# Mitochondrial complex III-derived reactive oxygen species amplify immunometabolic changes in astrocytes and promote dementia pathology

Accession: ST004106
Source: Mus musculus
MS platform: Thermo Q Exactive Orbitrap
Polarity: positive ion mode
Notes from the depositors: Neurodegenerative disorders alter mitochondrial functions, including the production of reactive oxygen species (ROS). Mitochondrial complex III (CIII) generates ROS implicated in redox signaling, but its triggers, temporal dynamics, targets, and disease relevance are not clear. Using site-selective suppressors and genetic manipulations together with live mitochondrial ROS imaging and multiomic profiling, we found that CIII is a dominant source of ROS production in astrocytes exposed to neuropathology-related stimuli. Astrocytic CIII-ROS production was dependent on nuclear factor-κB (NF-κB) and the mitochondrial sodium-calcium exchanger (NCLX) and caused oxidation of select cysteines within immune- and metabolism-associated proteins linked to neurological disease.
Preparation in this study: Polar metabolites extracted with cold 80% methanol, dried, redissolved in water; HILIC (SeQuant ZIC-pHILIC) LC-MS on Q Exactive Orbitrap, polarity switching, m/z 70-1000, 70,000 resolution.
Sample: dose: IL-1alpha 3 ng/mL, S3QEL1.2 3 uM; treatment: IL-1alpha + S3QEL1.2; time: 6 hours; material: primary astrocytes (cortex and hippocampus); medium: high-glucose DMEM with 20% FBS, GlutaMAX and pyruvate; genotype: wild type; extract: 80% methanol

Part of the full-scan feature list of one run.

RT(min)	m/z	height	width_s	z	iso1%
10.33	165.113	6.4e4	8	-	-
10.33	141.066	5.8e4	9	-	-
10.33	186.076	5.5e4	7	-	-
10.33	159.157	5.2e4	17	-	-
10.35	145.049	2.1e5	5	-	-
10.35	386.145	2.0e5	7	-	-
10.35	330.139	1.9e5	7	-	-
10.35	127.039	1.9e5	9	-	-
10.35	234.097	1.7e5	7	-	-
10.35	204.086	1.5e5	12	-	-
10.35	309.129	1.4e5	5	-	-
10.35	111.026	1.3e5	8	-	-
10.35	182.033	1.2e5	7	-	-
10.35	122.096	1.0e5	19	-	-
10.35	168.065	8.2e4	18	-	-
10.35	113.071	7.7e4	12	-	-
10.35	76.039	6.8e4	6	-	-
10.35	181.162	5.0e4	8	-	-
10.35	140.070	3.9e4	11	-	-
10.37	194.009	4.3e5	32	-	-
10.37	196.007	3.3e5	11	-	-
10.37	79.227	1.9e5	22	-	-
10.37	417.553	1.7e5	6	-	-
10.37	447.050	1.4e5	15	-	-
10.37	708.073	1.2e5	5	-	-
10.37	79.894	7.2e4	7	-	-
10.39	607.057	4.6e5	9	1	22
10.39	495.062	4.6e5	12	-	-
10.39	79.228	4.4e5	23	-	-
10.39	79.006	3.6e5	22	-	-
10.39	603.064	2.3e5	9	-	-
10.39	505.047	2.1e5	9	-	-
10.39	606.061	1.9e5	20	-	-
10.39	79.672	1.8e5	9	-	-
10.39	78.784	1.6e5	13	-	-
10.39	311.548	1.5e5	9	-	-
10.39	79.005	1.4e5	22	-	-
10.39	418.552	1.4e5	22	-	-
10.39	666.054	1.3e5	7	-	-
10.39	552.559	1.1e5	9	-	-
10.39	139.086	7.0e4	6	-	-
10.41	389.056	4.3e5	25	-	-
10.41	873.075	2.6e5	12	-	-
10.41	664.056	2.5e5	23	-	-
10.41	874.072	2.3e5	11	-	-
10.41	289.040	1.9e5	6	-	-
10.41	189.030	1.7e5	12	-	-
10.41	384.088	1.7e5	13	-	-
10.41	232.043	1.5e5	19	-	-
10.41	712.565	1.5e5	6	-	-
10.43	723.051	2.4e5	13	-	-
10.43	397.044	2.3e5	14	-	-
10.43	366.132	2.3e5	11	-	-
10.43	871.076	2.0e5	8	-	-
10.43	549.065	1.9e5	9	-	-
10.43	78.783	7.4e4	8	-	-
10.45	556.053	4.8e5	13	-	-
10.45	127.021	3.5e5	9	-	-
10.45	785.077	3.4e5	6	-	-
10.45	79.450	3.3e5	16	-	-
10.45	147.121	3.1e5	5	-	-
10.45	230.044	2.9e5	9	-	-
10.45	314.032	2.4e5	20	-	-
10.45	127.019	2.1e5	7	-	-
10.45	452.044	2.1e5	16	-	-
10.45	85.028	2.0e5	15	-	-
10.45	108.011	1.8e5	8	-	-
10.47	117.066	4.7e5	9	-	-
10.47	387.035	3.9e5	8	-	-
10.47	130.034	3.8e5	9	-	-
10.47	110.060	3.3e5	72	-	-
10.47	875.070	3.2e5	14	1	68
10.47	626.079	3.1e5	6	-	-
10.47	585.553	2.6e5	6	-	-
10.47	388.034	2.2e5	5	-	-
10.47	79.449	1.5e5	12	-	-
10.49	130.041	4.3e5	18	-	-
10.49	376.051	3.5e5	8	-	-
10.49	85.052	3.4e5	8	-	-
10.49	787.073	3.4e5	8	-	-
10.49	75.031	3.3e5	6	-	-
10.49	872.075	3.0e5	19	-	-
10.49	783.079	2.6e5	8	-	-
10.49	253.032	2.4e5	12	-	-
10.49	781.083	1.3e5	9	-	-
10.49	84.041	1.2e5	13	-	-
10.49	648.060	1.2e5	5	-	-
10.49	398.020	1.2e5	14	-	-
10.51	190.118	4.5e5	12	-	-
10.51	74.023	2.6e5	8	-	-
10.51	146.165	2.4e5	12	-	-
10.51	102.078	1.3e5	8	-	-
10.51	147.321	1.1e5	5	-	-
10.53	125.071	4.4e5	47	-	-
10.53	713.564	3.9e5	9	-	-
10.53	522.120	3.9e5	7	-	-
10.53	112.039	3.5e5	8	-	-
10.53	341.044	1.3e5	16	-	-
10.55	344.041	4.0e5	23	-	-
10.55	339.047	3.2e5	15	-	-
